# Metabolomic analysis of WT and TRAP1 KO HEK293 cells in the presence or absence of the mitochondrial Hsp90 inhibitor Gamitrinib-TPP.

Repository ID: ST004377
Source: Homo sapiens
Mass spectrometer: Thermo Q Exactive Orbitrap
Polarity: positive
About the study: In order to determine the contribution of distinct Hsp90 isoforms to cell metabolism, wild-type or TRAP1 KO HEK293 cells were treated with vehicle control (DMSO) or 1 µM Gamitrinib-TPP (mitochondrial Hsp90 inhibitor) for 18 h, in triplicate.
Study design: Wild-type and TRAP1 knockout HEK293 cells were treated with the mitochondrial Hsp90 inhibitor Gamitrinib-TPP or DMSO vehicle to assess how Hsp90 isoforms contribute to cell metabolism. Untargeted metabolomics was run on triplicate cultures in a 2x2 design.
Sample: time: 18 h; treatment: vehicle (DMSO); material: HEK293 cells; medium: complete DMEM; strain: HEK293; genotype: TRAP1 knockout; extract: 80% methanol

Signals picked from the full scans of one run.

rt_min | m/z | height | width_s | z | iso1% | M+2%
12.51 | 447.172 | 2.7e4 | 6 | - | - | -
12.51 | 415.149 | 2.1e4 | 9 | - | - | -
12.51 | 441.145 | 2.0e4 | 10 | - | - | -
12.51 | 235.022 | 2.0e4 | 20 | - | - | -
12.51 | 238.180 | 1.6e4 | 6 | - | - | -
12.53 | 262.103 | 2.2e5 | 16 | 1 | 11 | -
12.53 | 291.155 | 1.7e5 | 14 | - | - | -
12.53 | 235.092 | 1.1e5 | 12 | - | - | -
12.53 | 178.053 | 5.6e4 | 17 | - | - | -
12.53 | 136.112 | 5.1e4 | 437 | - | - | -
12.53 | 296.097 | 4.9e4 | 19 | - | - | -
12.53 | 271.036 | 4.1e4 | 14 | - | - | -
12.53 | 126.128 | 3.8e4 | 433 | - | - | -
12.53 | 404.022 | 3.5e4 | 11 | - | - | -
12.53 | 277.989 | 2.1e4 | 11 | - | - | -
12.53 | 123.100 | 1.9e4 | 427 | - | - | -
12.53 | 159.076 | 1.7e4 | 15 | - | - | -
12.55 | 819.124 | 2.3e5 | 11 | 1 | 21 | -
12.55 | 237.996 | 2.3e5 | 22 | - | - | -
12.55 | 256.007 | 7.0e4 | 23 | - | - | -
12.55 | 335.073 | 5.4e4 | 12 | - | - | -
12.55 | 253.970 | 5.4e4 | 9 | - | - | -
12.55 | 616.044 | 3.5e4 | 10 | - | - | -
12.55 | 306.075 | 3.2e4 | 26 | - | - | -
12.55 | 244.191 | 3.1e4 | 193 | - | - | -
12.55 | 169.080 | 2.8e4 | 435 | - | - | -
12.55 | 87.055 | 2.3e4 | 49 | - | - | -
12.55 | 288.065 | 1.9e4 | 11 | - | - | -
12.55 | 213.113 | 1.6e4 | 148 | - | - | -
12.55 | 169.097 | 1.5e4 | 212 | - | - | -
12.55 | 115.050 | 1.4e4 | 7 | - | - | -
12.57 | 422.036 | 1.4e5 | 16 | 1 | 13 | -
12.57 | 841.105 | 1.2e5 | 10 | 1 | 31 | -
12.57 | 863.087 | 6.7e4 | 8 | - | - | -
12.57 | 156.138 | 4.9e4 | 446 | - | - | -
12.57 | 123.092 | 2.9e4 | 368 | - | - | -
12.57 | 830.156 | 2.6e4 | 11 | - | - | -
12.57 | 226.180 | 2.4e4 | 152 | - | - | -
12.57 | 274.274 | 2.0e4 | 175 | - | - | -
12.57 | 233.113 | 1.9e4 | 6 | - | - | -
12.57 | 193.143 | 1.9e4 | 422 | - | - | -
12.57 | 596.163 | 1.6e4 | 6 | - | - | -
12.57 | 189.123 | 1.5e4 | 10 | - | - | -
12.60 | 405.009 | 8.0e4 | 14 | - | - | -
12.60 | 128.953 | 7.9e4 | 6 | - | - | -
12.60 | 267.038 | 3.5e4 | 9 | - | - | -
12.60 | 167.082 | 3.2e4 | 206 | - | - | -
12.60 | 472.000 | 2.5e4 | 6 | - | - | -
12.60 | 214.969 | 2.3e4 | 8 | - | - | -
12.60 | 282.100 | 1.9e4 | 10 | - | - | -
12.60 | 200.128 | 1.6e4 | 62 | - | - | -
12.60 | 163.053 | 1.4e4 | 5 | - | - | -
12.62 | 450.018 | 1.4e5 | 14 | - | - | -
12.62 | 652.052 | 1.4e5 | 10 | 1 | 18 | -
12.62 | 499.116 | 8.6e4 | 14 | - | - | -
12.62 | 367.117 | 7.4e4 | 11 | - | - | -
12.62 | 331.147 | 2.9e4 | 6 | - | - | -
12.62 | 646.044 | 2.9e4 | 10 | - | - | -
12.62 | 674.034 | 2.3e4 | 5 | - | - | -
12.62 | 350.228 | 2.3e4 | 9 | - | - | -
12.62 | 282.118 | 2.3e4 | 53 | - | - | -
12.62 | 112.087 | 2.2e4 | 10 | - | - | -
12.62 | 146.019 | 1.9e4 | 8 | - | - | -
12.62 | 381.150 | 1.9e4 | 10 | - | - | -
12.62 | 668.025 | 1.9e4 | 8 | - | - | -
12.62 | 70.007 | 1.5e4 | 5 | - | - | -
12.64 | 247.093 | 9.1e4 | 11 | - | - | -
12.64 | 353.983 | 8.1e4 | 8 | - | - | -
12.64 | 407.109 | 6.9e4 | 10 | - | - | -
12.64 | 164.930 | 5.5e4 | 6 | - | - | -
12.64 | 148.097 | 2.2e4 | 36 | - | - | -
12.66 | 332.001 | 7.1e4 | 8 | - | - | -
12.66 | 728.047 | 3.6e4 | 6 | - | - | -
12.66 | 379.128 | 2.5e4 | 13 | - | - | -
12.68 | 706.065 | 1.0e5 | 9 | 1 | 23 | -
12.68 | 256.175 | 1.6e4 | 359 | - | - | -
12.68 | 140.071 | 1.6e4 | 24 | - | - | -
12.70 | 144.065 | 2.3e5 | 9 | - | - | -
12.70 | 168.065 | 1.7e5 | 9 | - | - | -
12.70 | 126.055 | 1.4e5 | 20 | - | - | -
12.70 | 233.042 | 5.1e4 | 15 | - | - | -
12.70 | 152.071 | 4.8e4 | 437 | - | - | -
12.70 | 394.127 | 4.3e4 | 15 | - | - | -
12.70 | 449.953 | 2.5e4 | 15 | - | - | -
12.70 | 304.032 | 2.5e4 | 9 | - | - | -
12.70 | 293.098 | 2.4e4 | 17 | - | - | -
12.70 | 150.055 | 1.6e4 | 21 | - | - | -
12.72 | 221.077 | 7.1e4 | 14 | - | - | -
12.72 | 529.919 | 2.9e4 | 9 | - | - | -
12.72 | 551.901 | 2.8e4 | 10 | - | - | -
12.72 | 349.054 | 2.7e4 | 14 | - | - | -
12.72 | 127.039 | 2.3e4 | 30 | - | - | -
12.72 | 114.095 | 1.4e4 | 10 | - | - | -
12.74 | 248.087 | 1.4e5 | 13 | - | - | -
12.74 | 146.980 | 9.5e4 | 97 | - | - | -
12.74 | 231.026 | 5.2e4 | 13 | - | - | -
12.74 | 253.008 | 5.1e4 | 15 | - | - | -
12.74 | 218.984 | 2.7e4 | 34 | - | - | -
12.74 | 222.112 | 1.6e4 | 280 | - | - | -
12.74 | 115.050 | 1.5e4 | 179 | - | - | -
